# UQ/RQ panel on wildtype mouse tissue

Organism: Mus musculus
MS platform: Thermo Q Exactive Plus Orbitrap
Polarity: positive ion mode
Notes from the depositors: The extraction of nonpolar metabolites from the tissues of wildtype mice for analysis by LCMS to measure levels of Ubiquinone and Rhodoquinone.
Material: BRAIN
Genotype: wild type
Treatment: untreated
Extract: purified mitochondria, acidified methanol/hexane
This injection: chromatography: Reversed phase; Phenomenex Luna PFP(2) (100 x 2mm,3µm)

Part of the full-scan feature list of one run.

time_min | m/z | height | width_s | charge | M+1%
8.88 | 604.607 | 3.5e4 | 2 | - | -
8.88 | 920.712 | 2.3e4 | 1 | - | -
8.88 | 834.594 | 2.4e4 | 15 | - | -
8.89 | 848.642 | 2.3e4 | 45 | - | -
8.89 | 638.616 | 6.3e4 | 20 | 1 | 51
8.89 | 880.617 | 3.2e4 | 63 | 1 | 57
8.90 | 604.615 | 2.3e4 | 3 | - | -
8.90 | 697.655 | 5.7e4 | 25 | - | -
8.91 | 645.494 | 2.4e4 | 9 | - | -
8.92 | 666.637 | 6.0e4 | 18 | 1 | 50
8.92 | 686.403 | 5.0e4 | 8 | 1 | 38
8.92 | 793.591 | 2.8e4 | 5 | - | -
8.92 | 794.611 | 2.7e4 | 8 | - | -
8.92 | 869.709 | 2.5e4 | 17 | - | -
8.92 | 734.569 | 2.4e4 | 25 | - | -
8.92 | 879.619 | 4.3e4 | 20 | - | -
8.92 | 601.450 | 2.7e4 | 2 | - | -
8.92 | 618.623 | 2.6e4 | 37 | - | -
8.95 | 814.657 | 2.4e4 | 21 | - | -
8.95 | 604.610 | 3.5e4 | 17 | - | -
8.95 | 686.541 | 2.8e4 | 17 | - | -
8.95 | 907.648 | 2.4e4 | 5 | - | -
8.96 | 601.448 | 2.8e4 | 2 | - | -
8.97 | 793.592 | 2.7e4 | 1 | - | -
8.98 | 639.602 | 2.3e4 | 2 | - | -
8.98 | 645.486 | 2.4e4 | 2 | - | -
8.98 | 793.583 | 2.8e4 | 1 | - | -
8.98 | 601.460 | 2.4e4 | 4 | - | -
9.00 | 610.629 | 6.1e4 | 2 | - | -
9.00 | 750.529 | 2.3e4 | 2 | - | -
9.01 | 832.664 | 2.8e4 | 14 | - | -
9.01 | 610.614 | 6.9e4 | 11 | - | -
9.01 | 836.587 | 3.2e4 | 10 | - | -
9.01 | 791.548 | 3.0e4 | 23 | - | -
9.02 | 601.445 | 2.5e4 | 1 | - | -
9.02 | 635.469 | 3.2e4 | 2 | - | -
9.03 | 746.570 | 2.4e4 | 5 | - | -
9.03 | 832.656 | 2.8e4 | 1 | - | -
9.03 | 794.620 | 2.4e4 | 2 | 1 | 58
9.03 | 891.657 | 2.4e4 | 9 | - | -
9.04 | 869.713 | 2.5e4 | 5 | - | -
9.04 | 686.532 | 2.3e4 | 2 | - | -
9.06 | 793.589 | 3.0e4 | 5 | - | -
9.07 | 774.447 | 2.5e4 | 3 | - | -
9.07 | 645.494 | 2.3e4 | 9 | - | -
9.09 | 625.396 | 2.5e4 | 1 | - | -
9.09 | 631.623 | 3.3e4 | 2 | - | -
9.10 | 686.405 | 4.7e4 | 3 | - | -
9.10 | 922.730 | 3.3e4 | 5 | - | -
9.12 | 723.511 | 3.3e4 | 15 | - | -
9.13 | 686.395 | 4.3e4 | 2 | - | -
9.13 | 791.544 | 3.2e4 | 3 | - | -
9.13 | 793.593 | 3.1e4 | 9 | - | -
9.13 | 746.568 | 2.4e4 | 6 | - | -
9.15 | 601.450 | 3.0e4 | 7 | - | -
9.15 | 834.596 | 2.4e4 | 4 | - | -
9.15 | 832.657 | 2.7e4 | 2 | - | -
9.16 | 920.704 | 3.2e4 | 49 | - | -
9.16 | 686.540 | 2.7e4 | 5 | 1 | 41
9.17 | 879.612 | 3.6e4 | 7 | - | -
9.17 | 854.580 | 2.8e4 | 68 | - | -
9.17 | 791.550 | 2.7e4 | 3 | - | -
9.17 | 643.369 | 2.3e4 | 14 | - | -
9.17 | 686.400 | 5.0e4 | 8 | - | -
9.17 | 921.730 | 4.3e4 | 34 | - | -
9.17 | 897.733 | 3.4e4 | 13 | - | -
9.17 | 896.724 | 3.1e4 | 9 | - | -
9.17 | 791.547 | 2.9e4 | 16 | - | -
9.17 | 814.658 | 2.6e4 | 27 | - | -
9.17 | 923.773 | 2.3e4 | 3 | - | -
9.17 | 919.715 | 3.4e4 | 9 | - | -
9.17 | 819.607 | 2.4e4 | 2 | - | -
9.17 | 878.823 | 3.1e4 | 36 | - | -
9.18 | 669.428 | 2.9e4 | 23 | - | -
9.20 | 611.629 | 2.9e4 | 1 | - | -
9.22 | 610.615 | 6.2e4 | 1 | - | -
9.22 | 793.590 | 2.9e4 | 6 | - | -
9.22 | 774.579 | 2.4e4 | 7 | - | -
9.22 | 611.619 | 2.9e4 | 2 | - | -
9.23 | 686.528 | 2.5e4 | 1 | - | -
9.25 | 611.634 | 3.1e4 | 2 | - | -
9.25 | 686.541 | 3.0e4 | 5 | - | -
9.25 | 601.451 | 2.8e4 | 8 | - | -
9.25 | 786.604 | 2.8e4 | 1 | - | -
9.25 | 786.495 | 2.3e4 | 21 | - | -
9.25 | 610.629 | 6.9e4 | 4 | - | -
9.26 | 645.492 | 2.3e4 | 4 | - | -
9.26 | 631.639 | 4.9e4 | 18 | - | -
9.26 | 604.608 | 3.3e4 | 7 | 1 | 49
9.26 | 923.771 | 2.4e4 | 4 | - | -
9.27 | 686.403 | 4.8e4 | 4 | - | -
9.27 | 774.442 | 2.6e4 | 13 | 1 | 47
9.28 | 897.743 | 2.7e4 | 2 | - | -
9.28 | 774.435 | 2.5e4 | 3 | - | -
9.28 | 690.527 | 2.4e4 | 42 | - | -
9.28 | 610.614 | 7.3e4 | 2 | - | -
9.28 | 689.525 | 2.4e4 | 17 | - | -
9.29 | 601.459 | 2.4e4 | 1 | - | -
9.29 | 767.536 | 2.3e4 | 5 | - | -
9.29 | 777.585 | 2.4e4 | 17 | - | -
9.30 | 750.526 | 3.0e4 | 24 | - | -
9.31 | 746.571 | 2.3e4 | 10 | - | -
9.31 | 615.587 | 9.1e4 | 94 | - | -
9.31 | 686.394 | 4.6e4 | 2 | - | -
9.31 | 669.429 | 3.1e4 | 12 | - | -
9.31 | 730.563 | 3.1e4 | 52 | - | -
9.31 | 832.654 | 3.0e4 | 2 | - | -
9.31 | 907.657 | 2.9e4 | 2 | - | -
9.31 | 610.615 | 7.4e4 | 3 | 1 | 48
9.31 | 879.613 | 3.9e4 | 16 | - | -
9.31 | 604.525 | 3.9e4 | 104 | - | -
9.31 | 635.464 | 3.5e4 | 74 | 1 | 38
9.31 | 819.599 | 2.8e4 | 20 | - | -
9.31 | 786.605 | 2.8e4 | 3 | - | -
9.31 | 713.446 | 2.6e4 | 25 | - | -
9.31 | 794.614 | 2.5e4 | 28 | - | -
9.31 | 601.455 | 2.5e4 | 1 | - | -
9.31 | 786.499 | 2.4e4 | 6 | - | -
9.32 | 919.717 | 3.4e4 | 29 | - | -
9.32 | 793.586 | 3.1e4 | 1 | - | -
9.33 | 832.657 | 2.7e4 | 4 | - | -
9.33 | 774.445 | 2.3e4 | 2 | - | -
9.35 | 869.709 | 2.6e4 | 7 | - | -
9.35 | 686.543 | 2.6e4 | 3 | - | -
9.36 | 638.619 | 3.9e4 | 1 | - | -
9.36 | 601.447 | 2.8e4 | 4 | - | -
9.37 | 906.850 | 3.7e4 | 26 | - | -
9.37 | 786.627 | 3.0e4 | 2 | - | -
9.37 | 645.490 | 2.4e4 | 7 | - | -
9.38 | 610.630 | 6.7e4 | 2 | - | -
9.39 | 748.545 | 3.1e4 | 17 | - | -
9.39 | 786.473 | 2.5e4 | 1 | - | -
9.39 | 789.898 | 2.3e4 | 40 | - | -
9.39 | 686.532 | 2.6e4 | 5 | - | -
9.40 | 610.614 | 6.9e4 | 2 | - | -
9.40 | 611.632 | 3.2e4 | 2 | - | -
9.40 | 645.495 | 2.5e4 | 2 | - | -
9.40 | 907.853 | 2.3e4 | 18 | 1 | 49
9.40 | 604.607 | 3.0e4 | 2 | - | -
9.40 | 793.588 | 2.9e4 | 1 | - | -
9.40 | 682.487 | 2.3e4 | 22 | - | -
9.40 | 796.537 | 4.1e4 | 27 | - | -
9.40 | 774.446 | 2.6e4 | 5 | - | -
9.42 | 610.615 | 7.0e4 | 2 | - | -
9.42 | 601.450 | 2.5e4 | 3 | - | -
9.43 | 834.595 | 2.5e4 | 18 | - | -
9.43 | 638.619 | 3.0e4 | 3 | - | -
9.44 | 686.398 | 4.6e4 | 5 | - | -
9.44 | 894.709 | 2.5e4 | 8 | - | -
9.46 | 631.624 | 2.7e4 | 2 | - | -
9.47 | 610.629 | 6.8e4 | 2 | - | -
9.47 | 788.895 | 3.7e4 | 39 | - | -
9.47 | 610.615 | 7.2e4 | 3 | 1 | 48
9.47 | 642.512 | 3.2e4 | 15 | - | -
9.47 | 638.642 | 3.0e4 | 2 | - | -
9.47 | 661.507 | 2.6e4 | 86 | - | -
9.47 | 750.526 | 2.7e4 | 3 | - | -
9.47 | 631.640 | 4.3e4 | 8 | - | -
9.47 | 604.614 | 2.9e4 | 19 | 1 | 40
9.48 | 734.568 | 2.3e4 | 9 | - | -
9.48 | 921.729 | 3.9e4 | 20 | - | -
9.48 | 893.702 | 3.9e4 | 23 | 1 | 60
9.48 | 638.619 | 3.5e4 | 4 | - | -
9.48 | 896.726 | 3.4e4 | 9 | - | -
9.48 | 774.439 | 2.8e4 | 3 | - | -
9.48 | 869.710 | 2.7e4 | 18 | - | -
9.48 | 863.632 | 2.6e4 | 2 | - | -
9.49 | 611.633 | 3.4e4 | 3 | - | -
9.49 | 661.506 | 2.7e4 | 5 | - | -
9.49 | 832.652 | 2.6e4 | 1 | - | -
9.51 | 814.658 | 2.4e4 | 8 | - | -
9.51 | 631.625 | 3.0e4 | 2 | - | -
9.51 | 645.494 | 2.5e4 | 9 | - | -
9.52 | 746.572 | 2.3e4 | 8 | - | -
9.53 | 686.532 | 2.6e4 | 5 | - | -
9.53 | 786.501 | 2.9e4 | 7 | - | -
9.53 | 686.543 | 2.4e4 | 3 | - | -
9.54 | 601.452 | 2.8e4 | 12 | - | -
9.54 | 610.615 | 7.3e4 | 5 | - | -
9.54 | 790.565 | 2.3e4 | 1 | - | -
9.56 | 631.624 | 2.7e4 | 2 | - | -
9.56 | 774.441 | 2.6e4 | 8 | - | -
9.56 | 834.598 | 2.3e4 | 5 | - | -
9.57 | 879.612 | 3.7e4 | 14 | - | -
9.57 | 643.369 | 2.5e4 | 10 | - | -
9.57 | 661.505 | 2.4e4 | 3 | - | -
9.57 | 907.654 | 2.4e4 | 1 | - | -
9.57 | 796.539 | 4.2e4 | 16 | - | -
9.57 | 611.632 | 3.3e4 | 2 | - | -
9.57 | 686.530 | 2.5e4 | 1 | - | -
9.58 | 611.619 | 3.0e4 | 6 | - | -
9.58 | 631.640 | 3.3e4 | 2 | - | -
9.58 | 819.599 | 2.9e4 | 10 | - | -
9.58 | 789.629 | 2.3e4 | 10 | - | -
9.59 | 832.660 | 2.7e4 | 6 | - | -
9.59 | 686.404 | 4.0e4 | 1 | - | -
9.59 | 682.487 | 2.4e4 | 12 | - | -
9.60 | 723.512 | 3.4e4 | 39 | - | -
9.60 | 774.581 | 2.5e4 | 12 | - | -
9.60 | 834.596 | 2.4e4 | 5 | - | -
9.60 | 790.575 | 2.3e4 | 3 | - | -
9.60 | 610.630 | 6.4e4 | 3 | - | -
9.61 | 631.641 | 4.0e4 | 3 | - | -
9.61 | 811.566 | 2.3e4 | 4 | - | -
9.62 | 638.620 | 3.0e4 | 2 | - | -
9.62 | 611.630 | 2.8e4 | 1 | - | -
9.62 | 797.529 | 2.3e4 | 1 | - | -
9.64 | 604.606 | 2.4e4 | 1 | - | -
9.65 | 611.619 | 2.8e4 | 3 | - | -
9.65 | 645.489 | 2.7e4 | 4 | - | -
9.66 | 893.706 | 3.6e4 | 6 | - | -
9.66 | 631.626 | 3.1e4 | 5 | - | -
9.66 | 793.595 | 2.8e4 | 2 | - | -
9.66 | 907.641 | 2.4e4 | 3 | - | -
9.66 | 923.742 | 2.3e4 | 2 | - | -
9.66 | 610.615 | 7.3e4 | 3 | - | -
9.66 | 631.641 | 3.3e4 | 2 | - | -
9.66 | 604.608 | 2.6e4 | 3 | - | -
9.67 | 832.649 | 2.6e4 | 1 | - | -
9.67 | 934.884 | 3.1e4 | 26 | 1 | 67
9.68 | 615.586 | 9.2e4 | 17 | - | -
9.68 | 880.616 | 3.0e4 | 6 | - | -
9.69 | 639.402 | 3.0e4 | 2 | - | -
9.69 | 604.347 | 6.5e4 | 1 | - | -
9.69 | 659.489 | 2.6e4 | 2 | - | -
9.69 | 601.944 | 2.5e4 | 3 | 2 | 71
9.69 | 635.474 | 2.4e4 | 1 | - | -
9.69 | 897.737 | 2.3e4 | 1 | - | -
9.69 | 610.630 | 7.4e4 | 2 | - | -
9.69 | 616.589 | 5.7e4 | 109 | 1 | 26
9.69 | 650.393 | 4.8e4 | 1 | - | -
9.69 | 692.396 | 4.7e4 | 1 | - | -
9.69 | 683.425 | 3.8e4 | 2 | 2 | 60
9.69 | 660.492 | 3.2e4 | 243 | 1 | 47
9.69 | 727.453 | 3.2e4 | 1 | 2 | 60
9.69 | 603.919 | 3.0e4 | 1 | - | -
9.69 | 690.520 | 2.6e4 | 1 | - | -
9.69 | 686.542 | 2.5e4 | 4 | - | -
9.69 | 891.660 | 2.3e4 | 14 | 1 | 74
9.70 | 648.372 | 6.0e4 | 1 | - | -
9.70 | 606.367 | 5.8e4 | 2 | 1 | 57
9.70 | 686.398 | 5.1e4 | 17 | - | -
9.70 | 629.314 | 4.9e4 | 1 | - | -
9.70 | 733.531 | 4.3e4 | 1 | - | -
9.70 | 694.421 | 4.2e4 | 1 | 1 | 42
9.70 | 673.339 | 3.4e4 | 1 | - | -
9.70 | 623.957 | 3.1e4 | 1 | - | -
9.70 | 625.932 | 2.4e4 | 1 | - | -
9.70 | 734.022 | 2.4e4 | 1 | - | -
9.70 | 615.471 | 2.4e4 | 6 | - | -
9.70 | 657.367 | 1.1e5 | 1 | - | -
9.70 | 701.398 | 6.8e4 | 2 | 1 | 49
9.70 | 819.590 | 6.6e4 | 1 | - | -
9.70 | 856.430 | 6.0e4 | 1 | - | -
9.70 | 689.501 | 5.5e4 | 2 | 2 | 48
9.70 | 645.473 | 5.3e4 | 1 | 2 | 71
9.70 | 854.587 | 4.9e4 | 1 | - | -
9.70 | 667.482 | 4.6e4 | 2 | 2 | 69
9.70 | 601.444 | 4.6e4 | 2 | 1 | 38
9.70 | 745.425 | 4.3e4 | 1 | - | -
9.70 | 817.468 | 4.0e4 | 2 | - | -
9.70 | 711.511 | 4.0e4 | 2 | 2 | 44
9.70 | 955.435 | 2.8e4 | 1 | - | -
9.70 | 601.858 | 2.6e4 | 1 | - | -
9.70 | 957.421 | 2.5e4 | 1 | - | -
9.70 | 647.946 | 2.5e4 | 1 | - | -
9.70 | 719.547 | 2.3e4 | 4 | - | -
9.70 | 665.431 | 7.3e4 | 1 | - | -
9.70 | 922.727 | 4.1e4 | 4 | 1 | 69
9.70 | 665.921 | 3.9e4 | 1 | - | -
9.70 | 731.451 | 3.3e4 | 1 | - | -
9.70 | 605.408 | 3.2e4 | 1 | - | -
9.70 | 621.893 | 2.9e4 | 1 | - | -
9.70 | 643.908 | 2.8e4 | 1 | - | -
9.70 | 894.462 | 2.4e4 | 1 | - | -
9.70 | 624.378 | 2.3e4 | 1 | - | -
9.70 | 836.633 | 1.1e5 | 1 | 1 | 41
9.70 | 889.458 | 7.2e4 | 1 | - | -
9.70 | 911.459 | 3.5e4 | 1 | - | -
9.70 | 687.935 | 2.5e4 | 1 | - | -
9.70 | 977.773 | 2.3e4 | 1 | - | -
9.71 | 896.473 | 1.0e5 | 5 | - | -
9.71 | 890.445 | 4.7e4 | 1 | - | -
9.71 | 985.634 | 4.1e4 | 1 | 1 | 59
9.71 | 650.407 | 3.3e4 | 1 | - | -
9.71 | 839.635 | 2.9e4 | 2 | - | -
9.71 | 935.449 | 9.6e4 | 1 | - | -
9.71 | 933.434 | 7.9e4 | 2 | - | -
9.71 | 819.607 | 6.3e4 | 4 | - | -
9.71 | 773.545 | 6.2e4 | 1 | - | -
9.71 | 843.582 | 6.1e4 | 1 | - | -
9.71 | 859.957 | 6.1e4 | 3 | 1 | 55
9.71 | 699.537 | 6.0e4 | 2 | - | -
9.71 | 912.747 | 4.1e4 | 5 | - | -
9.71 | 921.373 | 3.4e4 | 2 | - | -
9.71 | 713.450 | 2.8e4 | 2 | - | -
9.71 | 649.429 | 2.5e4 | 1 | - | -
9.71 | 930.451 | 2.4e4 | 1 | - | -
9.71 | 909.503 | 1.1e5 | 4 | - | -
9.71 | 854.490 | 8.7e4 | 2 | - | -
9.71 | 784.606 | 7.9e4 | 2 | 1 | 36
9.71 | 822.619 | 7.7e4 | 8 | 1 | 34
9.71 | 655.564 | 6.8e4 | 16 | - | -
9.71 | 898.738 | 6.7e4 | 7 | - | -
9.71 | 785.468 | 6.3e4 | 3 | - | -
9.71 | 718.540 | 5.7e4 | 11 | 1 | 52
9.71 | 716.554 | 5.1e4 | 8 | 1 | 47
9.71 | 799.583 | 4.9e4 | 2 | - | -
9.71 | 774.558 | 4.5e4 | 2 | - | -
9.71 | 924.763 | 4.3e4 | 1 | - | -
9.71 | 884.766 | 4.1e4 | 1 | - | -
9.71 | 804.483 | 3.9e4 | 1 | - | -
9.71 | 997.390 | 2.9e4 | 1 | - | -
9.71 | 738.506 | 7.2e4 | 5 | - | -
9.71 | 934.424 | 6.8e4 | 2 | - | -
9.71 | 891.513 | 6.4e4 | 1 | - | -
9.71 | 838.633 | 6.3e4 | 3 | - | -
9.71 | 950.756 | 5.6e4 | 6 | 1 | 53
9.71 | 838.475 | 5.2e4 | 1 | - | -
9.71 | 800.631 | 4.3e4 | 1 | - | -
9.71 | 781.602 | 4.0e4 | 1 | - | -
9.71 | 921.552 | 4.0e4 | 2 | - | -
9.71 | 625.393 | 3.7e4 | 2 | - | -
9.71 | 872.719 | 3.7e4 | 4 | - | -
9.71 | 902.494 | 3.7e4 | 2 | - | -
9.71 | 912.450 | 3.4e4 | 1 | - | -
9.71 | 634.457 | 3.3e4 | 1 | - | -
9.71 | 669.428 | 3.3e4 | 16 | - | -
9.71 | 611.726 | 2.3e4 | 1 | - | -
9.72 | 831.480 | 7.7e4 | 2 | - | -
9.72 | 961.331 | 7.3e4 | 1 | - | -
9.72 | 850.685 | 5.8e4 | 2 | - | -
9.72 | 759.576 | 5.1e4 | 2 | - | -
9.72 | 976.749 | 4.7e4 | 2 | - | -
9.72 | 899.761 | 3.5e4 | 1 | - | -
9.72 | 928.440 | 3.5e4 | 2 | 3 | 129
9.72 | 866.963 | 3.4e4 | 1 | - | -
9.72 | 922.527 | 3.3e4 | 1 | - | -
9.72 | 851.968 | 3.3e4 | 1 | - | -
9.72 | 824.597 | 3.0e4 | 1 | - | -
9.72 | 636.392 | 2.7e4 | 2 | - | -
9.72 | 875.991 | 2.5e4 | 1 | - | -
9.72 | 899.466 | 9.3e4 | 7 | - | -
9.72 | 972.363 | 8.6e4 | 2 | - | -
9.72 | 632.780 | 5.7e4 | 1 | - | -
9.72 | 974.392 | 4.1e4 | 2 | - | -
9.72 | 663.337 | 4.0e4 | 3 | - | -
9.72 | 610.740 | 3.9e4 | 2 | - | -
9.72 | 874.453 | 3.5e4 | 1 | - | -
9.72 | 985.400 | 3.3e4 | 1 | - | -
9.72 | 994.399 | 2.6e4 | 2 | - | -
9.72 | 970.889 | 2.5e4 | 1 | - | -
9.72 | 915.954 | 2.3e4 | 1 | - | -
9.72 | 892.498 | 7.3e4 | 2 | - | -
9.72 | 905.449 | 6.3e4 | 1 | - | -
9.72 | 826.469 | 4.8e4 | 3 | - | -
9.72 | 781.590 | 4.2e4 | 9 | - | -
9.72 | 801.674 | 4.0e4 | 1 | - | -
9.72 | 842.971 | 3.8e4 | 2 | - | -
9.72 | 959.365 | 3.6e4 | 3 | - | -
9.72 | 621.744 | 3.2e4 | 2 | - | -
9.72 | 851.664 | 2.8e4 | 2 | - | -
9.72 | 853.976 | 2.4e4 | 2 | - | -
9.72 | 960.325 | 9.8e4 | 2 | - | -
9.72 | 935.425 | 9.1e4 | 2 | - | -
9.72 | 834.468 | 6.4e4 | 1 | - | -
9.72 | 936.415 | 6.1e4 | 2 | - | -
9.72 | 835.472 | 5.7e4 | 3 | - | -
9.72 | 619.311 | 5.2e4 | 3 | - | -
9.72 | 860.949 | 4.6e4 | 1 | - | -
9.72 | 831.992 | 4.5e4 | 3 | - | -
9.72 | 991.409 | 3.1e4 | 3 | - | -
9.72 | 742.564 | 3.0e4 | 2 | - | -
9.72 | 723.502 | 2.7e4 | 1 | - | -
9.73 | 910.491 | 8.2e4 | 3 | - | -
9.73 | 963.574 | 7.5e4 | 4 | - | -
9.73 | 875.744 | 5.6e4 | 1 | - | -
9.73 | 809.007 | 5.5e4 | 3 | - | -
9.73 | 837.957 | 4.7e4 | 3 | - | -
9.73 | 632.771 | 4.6e4 | 1 | - | -
9.73 | 631.777 | 4.6e4 | 1 | - | -
9.73 | 920.524 | 4.0e4 | 1 | - | -
9.73 | 705.562 | 3.9e4 | 5 | - | -
9.73 | 922.511 | 3.6e4 | 1 | - | -
9.73 | 916.946 | 3.4e4 | 2 | - | -
9.73 | 954.426 | 3.4e4 | 1 | - | -
9.73 | 998.396 | 3.3e4 | 2 | - | -
9.73 | 622.743 | 3.2e4 | 2 | - | -
9.73 | 957.390 | 3.2e4 | 1 | 1 | 87
9.73 | 785.010 | 3.0e4 | 3 | - | -
9.73 | 852.656 | 2.9e4 | 2 | - | -
9.73 | 930.939 | 2.9e4 | 1 | - | -
9.73 | 975.391 | 2.8e4 | 3 | - | -
9.73 | 899.942 | 2.7e4 | 1 | - | -
9.73 | 623.739 | 2.6e4 | 1 | - | -
9.73 | 630.775 | 2.5e4 | 1 | - | -
9.73 | 820.931 | 9.8e4 | 3 | - | -
9.73 | 960.330 | 9.8e4 | 3 | - | -
9.73 | 831.470 | 6.8e4 | 2 | - | -
9.73 | 890.491 | 5.6e4 | 1 | - | -
